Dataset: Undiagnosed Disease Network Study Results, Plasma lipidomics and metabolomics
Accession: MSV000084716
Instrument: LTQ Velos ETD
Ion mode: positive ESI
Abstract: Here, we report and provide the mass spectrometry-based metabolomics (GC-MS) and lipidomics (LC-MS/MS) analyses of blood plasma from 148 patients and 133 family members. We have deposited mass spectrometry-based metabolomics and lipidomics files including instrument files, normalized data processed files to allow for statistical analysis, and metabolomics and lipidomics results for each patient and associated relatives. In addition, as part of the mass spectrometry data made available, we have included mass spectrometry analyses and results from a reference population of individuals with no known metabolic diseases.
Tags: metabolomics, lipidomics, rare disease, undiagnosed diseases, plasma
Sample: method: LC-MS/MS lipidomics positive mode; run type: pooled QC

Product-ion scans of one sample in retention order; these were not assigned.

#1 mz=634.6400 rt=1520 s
264.2614|25 265.2501|36 266.2484|19 283.2611|4 284.2646|2 368.4160|2 369.3818|3 604.6257|13 616.5684|100

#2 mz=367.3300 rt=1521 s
133.0128|64 145.0101|100 147.0323|73 159.0484|98 173.0569|47 187.0773|41 219.1584|62 227.1908|39 241.2324|78 255.1634|60

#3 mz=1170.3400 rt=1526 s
433.2187|18 923.9139|18 986.8350|17 1037.5322|31 1052.0635|22 1067.6886|27 1110.1132|28 1110.9294|35 1151.7023|91 1152.6632|100

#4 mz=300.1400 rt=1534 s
200.1080|20 222.1068|24 226.2686|29 241.0049|30 250.1872|16 254.1571|34 265.3114|20 266.1494|18 270.0388|16 282.1927|100

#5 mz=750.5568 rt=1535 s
432.3607|37 451.3956|81 453.3886|100 465.4472|45 479.3868|80 491.4056|41 549.5457|43 561.4894|47 575.4638|58 733.6050|53

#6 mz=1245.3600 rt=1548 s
636.3429|9 895.7681|16 897.9628|12 924.7557|20 1055.9680|10 1185.2968|18 1207.3904|13 1213.7111|16 1226.8582|100 1227.8644|61

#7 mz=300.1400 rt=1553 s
114.0460|9 138.1111|15 213.0247|6 240.2081|22 242.0469|12 254.1278|5 265.1484|7 268.0622|8 282.1523|29 283.1494|100

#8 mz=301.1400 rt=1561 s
137.1306|3 171.0268|3 184.0763|5 217.1249|6 240.1961|21 245.0905|3 258.8881|4 283.1636|7 284.2519|3 301.1439|100

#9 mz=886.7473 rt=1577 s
277.1819|2 573.4801|3 575.4766|100 577.5022|4 603.5444|4 613.4695|5 851.7330|8 867.8092|3 869.0620|15 869.7253|52

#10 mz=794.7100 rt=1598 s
494.4135|34 495.3922|63 496.3958|100 497.4030|73 520.4171|64 521.3976|65 548.4321|47 549.4236|50 576.4896|44 577.4621|63

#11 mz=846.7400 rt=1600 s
547.4630|18 548.4523|38 549.4258|39 574.4542|23 575.4634|24 600.4911|19 601.4760|25 811.6660|8 828.8007|8 829.6628|100

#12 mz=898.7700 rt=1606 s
598.4587|4 599.4870|15 600.4519|35 601.4267|35 602.4338|4 603.4545|3 863.6428|5 880.8842|21 881.6740|100

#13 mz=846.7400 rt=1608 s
548.4371|18 549.4573|29 550.4682|31 551.4608|31 573.4424|22 574.4413|15 575.4432|19 601.4765|19 811.6716|18 829.6615|100

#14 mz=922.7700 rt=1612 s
575.4899|37 576.4674|87 577.4487|52 599.4512|16 624.4849|9 625.4570|29 648.4565|12 649.4606|10 904.7101|18 905.6741|100

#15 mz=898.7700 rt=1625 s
575.4550|29 576.4452|80 577.4223|72 599.4372|9 600.4659|10 601.4471|12 624.4214|14 625.4180|18 880.8132|14 881.6398|100

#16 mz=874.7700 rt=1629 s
573.4355|18 574.4405|58 575.4294|71 576.4154|48 577.4119|49 601.5002|17 602.4652|49 603.4330|63 839.6630|13 857.6384|100

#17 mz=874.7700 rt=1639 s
574.5064|11 575.5114|19 576.5258|27 577.5036|31 578.5276|11 579.5328|12 600.5384|25 601.5312|30 839.7446|10 857.7341|100

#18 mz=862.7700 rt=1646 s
562.4609|40 563.4440|58 564.4618|65 565.4337|69 577.4514|34 588.4664|38 589.4483|49 602.4601|42 603.4631|51 845.6774|100

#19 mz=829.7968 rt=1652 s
523.5432|66 524.4466|16 569.9388|9 570.6321|100 571.3182|42 812.7114|8 813.7162|2

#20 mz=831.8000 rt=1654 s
523.4911|11 524.5050|34 525.4840|33 549.5406|5 570.5923|26 571.5852|88 572.5458|100 575.4733|9 577.5124|3 814.7720|9

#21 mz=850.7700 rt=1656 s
549.4434|32 550.4338|100 551.4043|100 575.4271|16 576.4763|65 577.4482|80 578.4529|41 579.4376|48 605.4307|21 833.6287|32

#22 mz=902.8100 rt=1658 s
601.5030|29 602.4979|96 603.4655|100 604.4633|37 605.4594|35 867.6972|9 884.6819|10 885.6749|80

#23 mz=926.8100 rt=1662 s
578.4882|20 579.4728|10 599.4563|11 601.4600|17 603.4662|21 627.5229|49 629.4846|29 891.7234|9 908.8604|12 909.7298|100

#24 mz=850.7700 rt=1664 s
550.4855|27 551.5027|48 552.5057|60 553.4880|60 575.5110|21 576.5347|88 577.5017|100 578.5125|19 579.5079|24 833.6759|15

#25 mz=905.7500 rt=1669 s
599.4733|19 601.4811|10 603.5020|10 621.4467|31 623.4625|100 624.4637|13 625.4553|73 626.4533|10 627.4923|8 649.4623|27

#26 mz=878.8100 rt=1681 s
577.5018|30 578.4910|100 579.4412|90 603.4854|15 604.4766|50 605.4375|58 860.7993|3 861.6954|22

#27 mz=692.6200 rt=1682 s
233.1706|4 245.2584|3 321.1858|5 369.3681|46 370.3461|100 371.3860|69 519.3271|4 633.4443|3 674.4890|14 675.5996|44

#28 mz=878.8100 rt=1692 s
576.4949|11 577.4630|39 578.4604|93 579.4270|100 580.4423|12 581.4999|13 603.4803|14 604.4742|54 605.4625|64 861.6927|20

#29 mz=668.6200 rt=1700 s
369.2712|43 370.2768|100 371.2620|60 651.5285|9

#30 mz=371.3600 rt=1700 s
162.0522|47 204.0856|44 234.1512|43 244.1447|100 245.1761|53 258.1721|48 259.1663|46 260.1791|62 288.2080|57 289.2107|58

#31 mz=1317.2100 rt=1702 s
647.4929|13 1041.0353|21 1127.8459|9 1184.9567|12 1224.7725|15 1227.2065|11 1257.6913|15 1281.9214|12 1298.9481|100 1299.8374|41

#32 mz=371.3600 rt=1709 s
162.1034|63 190.1060|47 234.1562|57 244.1551|100 245.1646|73 258.1729|51 259.1584|50 261.1841|48 288.2284|53 289.1922|63

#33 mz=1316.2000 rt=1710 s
777.9347|6 1028.8599|6 1052.0227|7 1071.5043|8 1183.8147|13 1184.7216|21 1255.8544|8 1280.8418|7 1297.7809|92 1298.8397|100

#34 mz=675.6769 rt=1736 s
285.9421|12 305.2438|74 306.2493|100 307.2515|34 369.3450|20 370.3555|23 371.3575|19 415.0021|15 511.8134|15 564.5891|14

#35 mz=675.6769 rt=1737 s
305.2661|63 306.2776|100 307.2922|34 313.2506|3 369.3572|57 370.4579|9 642.5606|2 646.9385|3 657.6888|3 658.5009|5

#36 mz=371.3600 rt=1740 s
162.0985|47 190.1435|45 234.2655|45 244.2119|100 245.2374|46 258.2727|46 259.2834|49 260.2858|54 288.2758|48 289.2781|50

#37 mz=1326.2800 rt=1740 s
544.5747|49 838.7367|74 878.5048|60 1005.7071|100 1037.8201|81 1043.6403|77 1251.7982|82 1265.9874|53 1269.0349|52 1290.9797|50

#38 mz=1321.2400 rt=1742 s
567.3390|61 753.6379|100 813.8595|66 1062.1638|69 1263.1355|48 1269.2310|59 1279.8151|53 1290.8051|95 1302.3523|82 1303.3214|69

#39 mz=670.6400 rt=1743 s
303.2021|100 311.2791|6 369.3614|13 370.3684|36 371.3148|22 555.4464|6 597.0356|6 624.9581|9 652.5211|12 653.5475|22

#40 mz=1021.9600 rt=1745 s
369.2991|83 370.2729|100 371.2575|38 650.6003|25 651.5692|27 652.6434|48 653.5695|33 732.7036|20 738.6239|38 739.6111|46

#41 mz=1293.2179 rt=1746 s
1039.7764|48 1041.6766|100 1059.9161|31 1081.7844|49 1083.7875|26 1109.7203|22 1163.2655|16 1233.2085|41 1261.1486|15 1275.0535|84

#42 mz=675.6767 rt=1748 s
305.1623|66 306.1580|100 307.1746|49 369.3547|5 370.3087|6 371.3126|3 657.5825|8

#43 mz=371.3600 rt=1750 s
162.0669|89 234.1560|82 244.1301|100 245.1106|92 258.1768|73 259.1812|78 260.1616|78 261.1599|59 288.1794|81 289.2990|78

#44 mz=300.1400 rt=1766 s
112.9888|15 161.0662|27 170.9392|22 186.1599|18 239.9912|100 257.1445|13 269.1185|21 281.1361|15 282.0905|95 283.0781|85

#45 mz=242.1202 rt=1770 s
168.9999|33 179.1202|12 182.0317|77 183.1276|21 196.1288|14 197.0502|9 200.1252|19 206.1831|9 223.9874|100 225.2003|33

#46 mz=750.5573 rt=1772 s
663.2294|50 665.1937|33 676.5259|19 690.5779|28 692.4131|53 714.3348|31 715.5319|24 722.5626|23 732.5864|100 733.4647|50

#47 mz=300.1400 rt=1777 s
106.1080|18 138.1645|8 144.0881|9 206.1870|12 209.1346|7 226.2829|8 240.1852|16 255.2419|7 282.2200|100 283.2286|49

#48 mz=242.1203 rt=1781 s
98.0437|9 168.9691|19 181.9301|98 183.0837|23 184.1297|13 196.1432|14 199.9601|21 223.2507|13 224.2380|100 225.1839|16

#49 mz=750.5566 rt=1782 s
321.2928|30 381.2654|27 663.4445|35 665.1600|39 690.5946|46 692.4374|52 715.4733|26 731.7158|26 732.6248|100 733.6017|56

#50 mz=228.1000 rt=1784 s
168.0036|64 169.1121|32 170.0383|79 182.0765|34 186.0759|27 186.9660|48 192.1385|59 193.1560|20 210.0935|100 211.0755|57

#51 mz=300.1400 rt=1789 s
90.0940|17 186.1939|17 206.2112|28 211.0910|18 212.1025|35 240.0194|100 245.1599|31 273.1886|20 282.2167|59 283.0963|53

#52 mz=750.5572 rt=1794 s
613.6528|35 620.3135|38 663.2772|35 665.0656|96 690.6184|65 691.4604|43 692.2957|56 714.2907|29 732.5312|100 733.4540|68

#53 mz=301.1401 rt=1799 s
165.1006|3 213.0940|2 240.1957|10 241.1375|3 245.1949|12 255.2644|5 269.1267|4 273.1901|4 283.1170|4 301.1440|100

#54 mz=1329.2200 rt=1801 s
675.6844|100 676.5483|55 984.9443|13 993.0142|16 1222.0935|9 1271.1482|9 1272.3462|14 1311.0482|9 1311.9613|16 1319.8190|17

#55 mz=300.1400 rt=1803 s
113.8692|13 140.0159|19 160.1128|21 215.1112|17 227.1212|27 236.2000|13 239.9138|18 244.9838|32 282.2196|100 283.1317|59

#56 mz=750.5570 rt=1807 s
663.2756|78 665.2936|69 690.3934|54 691.5976|42 692.3260|57 714.7473|40 715.4897|36 731.9627|36 732.6074|100 733.5281|38

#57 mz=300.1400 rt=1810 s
73.0397|35 105.0562|25 125.8418|39 179.1503|42 188.0342|34 197.9724|41 210.1044|58 240.0077|60 245.0924|82 282.2545|100

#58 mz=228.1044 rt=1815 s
168.1068|29 170.0669|90 175.1249|12 182.1609|20 186.1305|18 186.9727|39 192.1570|37 193.1961|15 210.1452|100 211.1836|64

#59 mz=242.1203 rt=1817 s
125.0891|8 169.0964|30 181.9819|100 183.0076|14 196.1386|13 198.1924|6 200.0188|18 223.2377|13 224.1202|88 225.1111|35

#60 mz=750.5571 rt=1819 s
614.1434|24 615.1435|26 637.3718|22 663.3510|41 665.3162|27 690.4612|55 692.3754|78 731.7844|26 732.5648|100 733.5709|68

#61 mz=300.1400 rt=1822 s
136.8706|13 141.0165|24 168.0649|40 183.1150|5 218.0343|11 242.2301|44 245.1726|27 256.1724|6 282.1427|43 283.1292|100

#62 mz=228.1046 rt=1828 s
140.1267|37 168.0344|50 169.0769|19 170.0734|44 182.1240|28 187.0665|15 192.1732|55 193.1100|30 210.0552|100 211.0956|69

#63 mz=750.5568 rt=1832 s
408.3865|21 479.3172|21 614.1705|32 663.5424|47 664.7377|31 690.5154|71 692.3979|96 714.4315|43 732.2901|100 733.2461|62

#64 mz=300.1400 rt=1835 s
98.1129|67 186.9239|32 240.0006|73 245.0433|61 254.1194|26 258.8643|36 264.0024|72 265.2358|43 272.1386|32 283.1812|100

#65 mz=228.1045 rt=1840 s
168.0107|74 169.0632|73 170.1241|94 182.1486|35 186.0165|24 186.9579|26 192.1378|70 193.0983|36 210.2466|100 211.1689|87

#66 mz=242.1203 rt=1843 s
98.0963|15 168.9674|35 181.1460|10 182.0303|100 183.0745|19 184.0092|10 200.2442|20 223.2617|13 224.0662|75 225.1396|27

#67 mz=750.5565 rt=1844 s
303.2350|69 614.2273|40 626.6930|27 662.4891|45 665.2288|36 690.4607|31 692.3370|59 714.5605|28 732.5790|100 733.5279|44

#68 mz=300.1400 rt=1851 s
113.0470|33 114.0986|25 137.1619|34 144.0854|20 156.1096|46 211.0556|44 240.0044|97 258.2641|23 272.7404|58 283.0932|100

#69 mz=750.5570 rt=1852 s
614.0694|32 662.6671|29 663.4837|67 665.3058|92 690.3566|66 691.4047|39 692.4188|66 732.4573|100 733.5529|31 741.4202|28

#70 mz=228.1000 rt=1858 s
168.1646|54 170.0769|58 182.1144|47 186.0074|41 187.0291|22 192.1754|77 193.1291|38 200.1772|19 210.1595|100 211.2146|69

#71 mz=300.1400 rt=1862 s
157.9830|21 181.0836|21 204.0429|25 210.8668|36 225.1760|20 240.1707|28 245.1787|44 258.1426|56 282.1042|100 283.1644|92

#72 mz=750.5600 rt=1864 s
614.1371|48 626.5308|28 663.3925|34 665.2554|60 690.3032|31 692.3653|100 715.4425|48 732.4847|85 733.3824|64 741.0140|32

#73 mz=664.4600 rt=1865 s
395.2645|5 495.2657|24 496.2687|62 551.3286|25 552.3320|100 607.3909|6 608.3947|55 629.5355|5 647.5465|11 664.4602|11

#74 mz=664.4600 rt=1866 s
551.2367|5 552.2829|17 607.3200|15 608.3335|100 629.4160|11 646.5073|8 647.4665|8

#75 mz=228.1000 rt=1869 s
140.0053|21 168.0201|56 169.0774|43 170.0055|88 182.2007|44 186.0075|45 186.9833|29 192.2010|60 210.1383|100 211.1576|56

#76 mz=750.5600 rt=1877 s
528.9682|19 663.4344|15 665.4205|35 690.6117|24 691.6131|15 692.3284|21 715.6897|17 732.2294|58 733.5221|36 750.5697|100

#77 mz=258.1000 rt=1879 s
128.1388|12 141.1362|8 199.1702|16 212.2627|14 213.1622|25 216.2086|15 218.0833|11 222.1553|17 240.2306|80 241.1446|100

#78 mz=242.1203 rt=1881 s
166.1544|10 169.0931|19 181.9362|100 184.0699|16 196.1820|18 200.0687|25 207.1447|8 223.1725|7 224.0594|63 225.1204|35

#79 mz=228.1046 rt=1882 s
168.0109|55 168.9567|34 170.0004|68 182.0922|25 186.0248|20 186.9778|23 192.1414|56 193.1341|19 210.0568|100 211.1346|60

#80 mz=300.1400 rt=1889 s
122.0633|21 130.0571|22 140.9484|22 154.9836|41 210.9904|20 219.2281|17 245.1080|15 256.1572|59 282.3180|34 283.1031|100

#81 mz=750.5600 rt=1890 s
663.4026|21 665.1470|42 689.8721|24 690.5255|34 691.5110|35 692.3474|100 714.5685|50 715.5213|28 732.4373|88 733.3981|43

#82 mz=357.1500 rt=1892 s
136.9476|37 197.1899|18 209.0504|73 265.1171|38 269.0972|24 283.2411|64 297.2109|45 299.2345|25 311.2565|18 339.2193|100

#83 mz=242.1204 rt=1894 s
98.0569|11 169.1111|15 181.1078|8 182.0291|100 183.0720|22 183.9032|13 200.0486|28 206.0753|8 224.2006|71 225.0921|43

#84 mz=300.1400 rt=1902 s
114.1284|31 152.1898|24 162.1004|25 168.1669|27 168.8567|37 194.0702|22 245.1848|20 255.1781|19 282.2388|100 283.1818|78

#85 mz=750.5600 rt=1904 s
607.3923|16 614.3278|17 665.2245|28 690.4745|30 691.4793|17 692.3788|29 714.8281|17 732.4900|36 733.3236|23 750.5521|100

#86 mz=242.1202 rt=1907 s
98.0545|16 168.2154|14 181.9774|100 183.0381|24 183.9670|14 196.2269|14 200.1379|23 206.2181|9 223.9965|66 225.0850|40

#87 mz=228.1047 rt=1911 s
133.9458|22 156.1432|11 168.0282|56 169.1299|29 170.0172|87 182.1722|28 186.8569|40 192.0300|59 210.0393|100 211.1983|76

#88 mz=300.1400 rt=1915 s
123.0962|45 215.1721|22 239.2193|31 239.9256|80 254.1967|100 255.1603|70 258.1121|94 264.0843|57 282.0379|56 283.3094|83

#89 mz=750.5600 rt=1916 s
614.2549|58 662.2900|24 663.4460|29 665.1902|50 690.6429|26 692.2537|100 706.4092|25 731.6279|34 732.5266|83 733.4928|26

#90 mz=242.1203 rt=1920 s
98.0219|15 128.0493|8 169.1366|39 181.1690|16 182.0284|100 182.9875|26 195.9280|13 200.0505|28 224.1823|75 225.2837|21

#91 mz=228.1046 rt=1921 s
167.9879|69 169.1302|37 170.0936|66 182.1598|42 186.1982|36 187.1324|23 193.1803|24 200.2032|20 210.2000|100 211.1829|55

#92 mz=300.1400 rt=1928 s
169.1746|12 181.0598|10 240.2843|10 241.0502|14 258.1263|19 265.2658|29 272.3058|8 282.2288|38 283.1415|100 283.9255|13

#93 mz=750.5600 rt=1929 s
615.2062|49 626.6183|35 632.3199|41 663.3467|56 665.2500|84 690.4627|64 692.3720|67 714.5303|38 715.5512|50 732.5310|100

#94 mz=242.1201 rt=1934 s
169.1175|26 181.9510|100 183.0034|22 184.0574|21 199.9483|17 206.1404|12 207.1514|13 214.0581|12 224.0117|79 225.0847|33

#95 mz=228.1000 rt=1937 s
111.1048|39 168.0704|59 169.9652|100 182.1574|46 183.7838|53 187.0966|56 191.9716|71 193.0956|42 210.1739|73 211.2141|79

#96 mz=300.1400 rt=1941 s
113.9906|75 137.9641|34 173.1887|61 195.9237|33 218.1774|39 226.0496|38 245.1067|20 256.0511|25 258.0937|22 283.0857|100

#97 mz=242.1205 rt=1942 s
142.1466|11 153.0485|15 169.0880|17 181.1568|20 181.9842|95 183.0789|18 196.0926|22 200.0946|19 224.0941|100 225.1627|39

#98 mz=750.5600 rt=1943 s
614.1693|38 615.1750|31 663.5435|33 665.0904|47 690.6579|79 691.4767|45 692.4904|100 731.8646|46 732.5761|84 733.4404|66

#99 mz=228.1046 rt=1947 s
124.0004|10 167.9600|39 169.0345|43 170.0099|55 182.0746|22 186.0893|23 187.1763|24 192.1940|52 210.0931|100 211.1483|38

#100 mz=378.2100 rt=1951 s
99.0248|10 111.0504|10 113.0088|11 123.1044|11 141.0494|14 316.3171|11 318.1892|26 319.1835|10 360.1425|100 361.1669|34
